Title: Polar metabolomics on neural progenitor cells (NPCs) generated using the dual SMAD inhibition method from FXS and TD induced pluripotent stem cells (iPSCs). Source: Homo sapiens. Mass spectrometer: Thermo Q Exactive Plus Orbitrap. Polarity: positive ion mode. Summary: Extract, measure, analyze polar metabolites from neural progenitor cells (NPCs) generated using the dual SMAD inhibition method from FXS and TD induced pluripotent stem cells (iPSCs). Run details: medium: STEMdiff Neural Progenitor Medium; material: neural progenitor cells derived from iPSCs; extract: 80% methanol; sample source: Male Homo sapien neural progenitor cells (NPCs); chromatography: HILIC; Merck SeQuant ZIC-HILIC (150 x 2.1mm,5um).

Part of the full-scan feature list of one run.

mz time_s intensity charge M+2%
87.511 118 6.6e5 - -
786.600 119 2.9e7 1 -
706.538 119 5.2e6 1 11
393.286 119 4.7e6 1 4
328.212 119 3.0e6 1 -
704.523 119 2.0e6 1 -
376.259 119 2.0e6 1 -
87.400 119 1.4e6 - -
356.243 119 8.0e5 - -
293.175 119 7.7e5 - -
415.211 121 1.0e7 1 4
432.238 121 4.8e6 1 4
413.253 121 4.0e6 1 -
311.185 121 3.5e6 1 -
460.269 121 1.6e6 1 -
119.086 121 1.2e6 - -
744.589 121 9.3e5 1 -
246.152 121 8.6e5 - -
184.073 121 8.1e5 - -
760.584 122 5.0e7 1 12
387.180 122 3.0e6 1 -
84.509 122 2.5e6 - -
429.248 122 1.7e6 1 -
404.207 122 1.7e6 1 -
84.620 122 1.1e6 - -
718.574 122 1.0e6 1 -
734.567 124 5.0e6 1 11
87.045 125 5.9e6 1 -
284.207 127 2.5e7 1 2
177.112 127 3.0e6 1 -
746.605 127 2.9e6 1 -
267.180 127 2.4e6 1 -
814.631 127 1.5e6 1 -
772.620 127 8.9e5 1 -
194.139 127 6.7e5 - -
240.180 128 1.4e8 1 1
223.154 128 3.1e7 1 -
703.574 128 6.9e6 1 27
103.076 128 6.8e6 1 -
788.613 128 6.8e6 1 10
487.299 128 4.4e6 2 -
147.102 128 3.1e6 1 -
531.325 128 2.3e6 2 -
445.288 128 1.3e6 2 -
467.301 128 1.3e6 2 -
268.212 128 9.5e5 - -
489.315 128 8.5e5 2 -
645.733 128 6.6e5 - -
443.272 129 6.2e6 2 -
465.285 129 5.7e6 2 -
509.312 129 3.2e6 2 -
615.713 129 2.8e6 - -
401.262 129 1.7e6 2 -
423.275 129 1.4e6 2 -
522.355 129 1.0e6 1 -
553.338 129 8.7e5 2 -
79.603 129 8.3e5 - -
82.049 129 7.8e5 - -
571.687 131 6.6e6 3 -
421.259 131 4.4e6 2 -
399.246 131 2.9e6 2 -
780.458 131 2.6e6 1 -
868.510 131 1.8e6 1 -
377.233 131 1.3e6 2 -
912.537 131 1.2e6 1 -
551.336 131 7.8e5 3 -
660.073 131 7.3e5 3 -
760.461 132 1.4e7 2 -
782.474 132 1.0e7 2 -
527.661 132 1.0e7 3 -
557.012 132 1.0e7 3 -
542.336 132 9.5e6 3 -
512.985 132 9.4e6 3 -
498.310 132 6.9e6 3 -
586.362 132 5.9e6 3 -
736.432 132 2.9e6 1 -
824.484 132 2.7e6 1 -
692.406 132 2.3e6 1 -
496.340 132 1.6e6 1 -
630.723 132 1.5e6 3 -
469.293 132 1.4e6 - -
521.985 132 1.2e6 3 -
645.064 132 1.1e6 3 -
892.539 132 9.7e5 2 -
536.661 132 9.1e5 3 -
379.248 132 8.8e5 2 -
72.321 132 8.7e5 - -
707.922 132 7.2e5 2 -
702.543 132 7.1e5 - -
84.495 132 7.0e5 - -
956.563 132 6.7e5 1 -
694.422 134 2.6e7 2 -
716.435 134 2.3e7 2 -
804.487 134 7.3e6 2 -
826.500 134 4.9e6 2 -
483.635 134 4.1e6 3 -
601.038 134 3.6e6 3 -
848.513 134 2.8e6 2 -
616.047 134 2.3e6 3 -
77.158 134 1.3e6 - -
648.380 134 1.3e6 1 -
492.634 134 1.0e6 3 -
74.767 134 9.9e5 - -
77.213 134 9.6e5 - -
619.868 134 9.5e5 2 -
731.606 134 9.5e5 - -
507.310 134 8.9e5 3 -
82.105 134 6.9e5 - -
650.395 135 2.8e7 2 -
672.408 135 2.7e7 2 -
628.382 135 2.6e7 2 -
606.369 135 2.2e7 2 -
738.448 135 2.0e7 2 -
870.525 135 1.6e6 2 -
72.266 135 1.5e6 - -
74.712 135 1.4e6 - -
572.690 135 1.1e6 - -
597.856 135 9.9e5 - -
82.049 135 9.4e5 - -
604.353 135 9.2e5 - -
499.313 135 8.3e5 - -
685.908 135 7.5e5 2 -
531.815 135 6.9e5 2 -
584.356 136 1.7e7 2 -
562.343 136 1.2e7 2 -
540.330 136 8.8e6 2 -
496.304 136 2.9e6 2 -
641.882 136 1.1e6 2 -
576.343 136 1.0e6 - -
663.896 136 9.7e5 - -
553.829 136 7.3e5 2 -
518.317 138 6.0e6 2 -
209.138 138 5.1e6 1 -
468.959 138 2.1e6 - -
474.291 138 1.5e6 2 -
197.117 138 1.3e6 - -
226.180 138 1.2e6 - -
452.278 138 7.7e5 2 -
244.191 138 7.5e5 - -
454.283 138 7.3e5 - -
226.165 139 1.0e6 - -
86.097 141 2.7e7 - -
245.136 141 7.1e6 1 -
289.162 141 2.9e6 - -
104.107 141 2.3e6 - -
261.110 141 2.2e6 - -
305.136 141 7.0e5 - -
215.154 141 6.9e5 - -
165.112 142 7.6e6 1 -
182.139 142 2.0e6 - -
813.683 142 1.5e6 1 -
299.149 146 2.5e7 1 2
135.081 146 1.5e7 1 2
165.076 146 1.1e7 1 -
344.206 146 6.8e6 1 -
321.131 146 6.7e6 1 -
107.086 146 3.7e6 1 -
316.175 146 2.6e6 1 -
129.055 146 2.3e6 - -
119.086 146 1.8e6 - -
147.065 146 1.6e6 - -
91.055 146 1.2e6 - -
239.139 146 1.1e6 1 -
111.044 146 8.9e5 - -
325.145 146 8.4e5 - -
619.272 146 7.7e5 - -
83.050 146 7.1e5 - -
302.196 146 6.5e5 - -
337.104 148 1.4e6 1 -
239.149 148 8.6e5 - -
114.092 154 4.2e6 1 -
195.123 154 8.6e5 1 -
181.026 158 7.6e5 - -
332.331 169 5.2e7 1 3
360.362 169 8.1e6 1 3
86.097 169 6.6e6 - -
362.326 171 4.4e6 1 4
73.077 176 1.2e6 - -
298.097 176 8.5e5 - -
304.300 183 2.2e7 1 -
144.066 183 1.0e6 1 -
355.063 186 7.1e5 1 -
79.022 188 2.1e6 - -
192.069 188 1.8e6 - -
86.097 189 3.8e6 - -
123.055 191 1.3e7 1 -
362.290 193 7.9e5 1 -
178.123 199 1.9e6 1 -
148.043 199 9.4e5 1 -
86.097 201 3.8e6 - -
246.170 206 2.7e6 1 -
86.097 218 5.9e6 - -
306.264 218 2.7e6 1 2
320.295 218 1.3e6 1 -
146.027 221 1.0e6 1 4
170.081 222 2.9e7 1 1
152.071 222 2.7e6 1 -
271.074 222 1.6e6 1 -
88.076 228 2.4e6 - -
150.055 228 1.9e6 1 -
168.066 229 2.7e6 1 -
74.097 231 5.3e6 - -
73.077 231 3.4e6 1 -
97.076 231 3.1e6 1 -
158.096 231 1.9e6 1 -
104.107 231 1.7e6 1 -
111.092 231 1.6e6 - -
144.982 231 1.2e6 - -
112.087 231 1.0e6 - -
83.061 231 9.1e5 - -
72.081 231 9.1e5 1 17
124.087 231 8.5e5 - -
101.108 231 7.9e5 - -
110.072 231 7.4e5 - -
215.154 231 7.1e5 1 -
95.061 231 6.9e5 - -
232.154 236 1.5e7 1 1
73.077 242 1.6e6 - -
268.104 245 1.0e6 1 -
222.107 251 7.6e5 - -
222.104 252 8.2e5 - -
86.097 253 7.6e6 - -
73.077 253 2.2e6 - -
140.038 253 1.7e6 - -
664.333 253 1.2e6 1 19
83.061 253 8.0e5 - -
222.116 255 1.4e8 1 4
443.224 255 1.2e7 1 8
267.173 255 5.7e6 1 5
260.072 255 2.6e6 1 8
686.314 255 2.5e6 1 16
907.423 255 2.0e6 1 28
465.206 256 2.4e6 1 9
134.027 256 9.0e5 - -
136.062 258 1.5e6 - -
325.179 258 7.4e5 1 -
433.204 258 6.7e5 - -
87.045 259 1.2e6 - -
244.098 262 7.3e6 1 6
90.055 262 6.9e5 - -
463.208 263 7.8e5 1 -
202.107 265 3.4e6 1 -
184.097 265 1.3e6 1 -
220.109 265 9.3e5 - -
220.107 265 8.4e5 - -
136.062 266 3.0e6 1 -
220.118 268 1.4e8 1 -
242.100 268 1.3e7 1 1
114.066 268 1.3e6 - -
246.114 268 1.2e6 - -
104.071 268 9.9e5 - -
324.091 268 8.3e5 1 -
245.095 270 9.5e5 1 -
258.074 272 7.3e5 - -
137.046 273 3.7e6 - -
86.097 273 3.3e6 - -
104.107 273 9.9e5 - -
90.055 275 1.3e6 - -
97.076 275 1.3e6 - -
132.066 275 1.2e6 - -
114.066 276 5.6e6 1 -
88.076 278 2.2e6 - -
218.139 280 4.5e6 1 -
234.077 286 1.2e6 - -
144.081 288 7.8e5 1 36
166.086 289 7.2e7 1 -
120.081 289 4.4e7 1 -
86.097 289 4.2e6 - -
103.055 289 3.0e6 1 -
97.076 289 1.3e6 - -
104.071 289 1.2e6 1 -
118.065 289 1.0e6 1 10
107.049 289 7.1e5 1 -
112.087 289 7.0e5 - -
131.049 289 6.5e5 - -
210.050 290 1.2e6 1 -
111.092 292 1.0e6 1 -
88.076 293 3.9e6 - -
86.097 296 3.3e6 - -
73.077 296 1.7e6 - -
97.076 296 1.1e6 - -
114.055 296 8.4e5 - -
294.155 296 7.3e5 - -
123.055 300 3.7e6 - -
88.076 303 1.0e7 1 -
455.188 303 6.6e5 1 -
112.051 305 1.0e7 1 -
86.097 308 4.4e6 - -
228.098 312 1.6e6 1 -
144.982 312 1.3e6 - -
86.097 313 1.6e7 - -
74.097 316 3.5e6 - -
72.081 316 1.4e6 1 -
132.102 318 4.7e7 1 -
104.071 318 1.3e6 - -
131.086 318 1.0e6 1 -
87.100 318 9.4e5 - -
213.098 320 8.7e5 - -
74.097 322 3.1e6 - -
88.076 322 2.6e6 - -
152.057 322 1.0e6 - -
283.070 322 7.8e5 - -
219.097 325 4.1e6 1 -
162.076 325 2.0e6 - -
327.206 325 1.7e6 - -
92.037 325 7.2e5 - -
198.087 326 7.5e6 1 -
130.050 327 1.0e6 - -
204.123 329 4.0e7 1 -
239.081 329 1.6e6 - -
450.193 329 1.4e6 - -
88.076 330 1.9e6 - -
174.149 330 9.1e5 - -
152.037 333 9.8e5 - -
239.106 335 1.6e9 1 4
477.204 335 4.2e8 1 8
715.303 335 1.4e7 1 16
240.104 335 8.4e6 - -
370.200 335 7.0e6 1 -
99.091 335 1.5e6 - -
119.300 335 8.5e5 - -
242.098 335 6.7e5 - -
953.401 336 3.1e6 1 28
132.102 337 1.7e7 - -
118.086 337 4.2e6 - -
239.146 337 2.4e6 - -
239.071 337 2.2e6 - -
312.195 337 9.0e5 - -
239.116 339 1.0e7 - -
477.233 339 1.9e6 - -
237.320 339 1.4e6 - -
240.912 339 1.4e6 - -
86.097 340 9.4e6 - -
239.130 340 1.9e6 - -
285.167 340 1.1e6 - -
239.075 342 1.5e6 - -
242.113 342 1.1e6 - -
284.163 344 9.3e6 - -
975.383 344 1.6e6 1 -
107.061 344 1.4e6 - -
104.107 344 1.1e6 - -
73.077 344 9.0e5 - -
158.096 344 8.9e5 - -
133.032 346 4.8e6 1 7
388.157 346 3.0e6 1 -
104.053 346 1.3e6 - -
342.169 346 8.5e5 - -
248.149 346 7.0e5 - -
150.058 347 1.5e7 - -
737.285 347 5.4e6 1 17
515.161 347 1.2e6 1 -
499.187 349 8.6e6 1 8
130.159 349 2.2e6 - -
443.196 349 1.2e6 1 -
205.097 350 2.4e6 - -
188.071 350 2.2e6 1 -
327.206 350 2.0e6 1 5
189.087 351 1.1e6 - -
261.088 353 1.3e7 1 4
88.076 353 2.5e6 - -
302.114 353 6.4e5 - -
277.062 354 4.5e6 1 9
132.102 354 4.3e6 - -
283.070 356 9.8e5 1 -
148.060 356 8.4e5 - -
482.191 359 1.3e6 1 -
112.051 361 5.2e6 1 -
74.097 361 4.4e6 - -
244.093 363 2.6e6 1 -
266.075 363 1.0e6 1 -
123.040 364 7.1e5 - -
194.048 373 9.1e5 1 -
123.041 374 8.1e5 1 -
72.081 376 3.7e6 - -
282.120 376 1.0e6 1 -
189.123 381 7.5e6 1 -
127.050 381 4.1e6 1 2
81.045 381 8.6e5 - -
118.086 384 4.0e7 1 -
119.090 384 2.2e6 1 -
88.076 386 2.5e6 - -
104.071 386 1.3e6 1 -
100.112 386 9.1e5 1 -
72.081 387 1.5e7 1 -
306.081 389 1.5e6 1 -
284.099 390 1.3e6 1 -
152.057 390 1.2e6 - -
70.066 394 7.0e6 - -
116.071 396 6.3e8 - -
354.169 396 2.1e6 1 -
116.681 397 6.7e5 - -
92.037 397 6.6e5 - -
157.097 398 2.2e6 1 -
71.069 398 2.1e6 - -
368.166 398 1.3e6 1 -
116.071 400 7.2e8 1 -
117.074 400 4.2e7 1 1
74.097 400 3.2e6 - -
160.035 400 1.4e6 - -
234.077 400 1.3e6 1 -
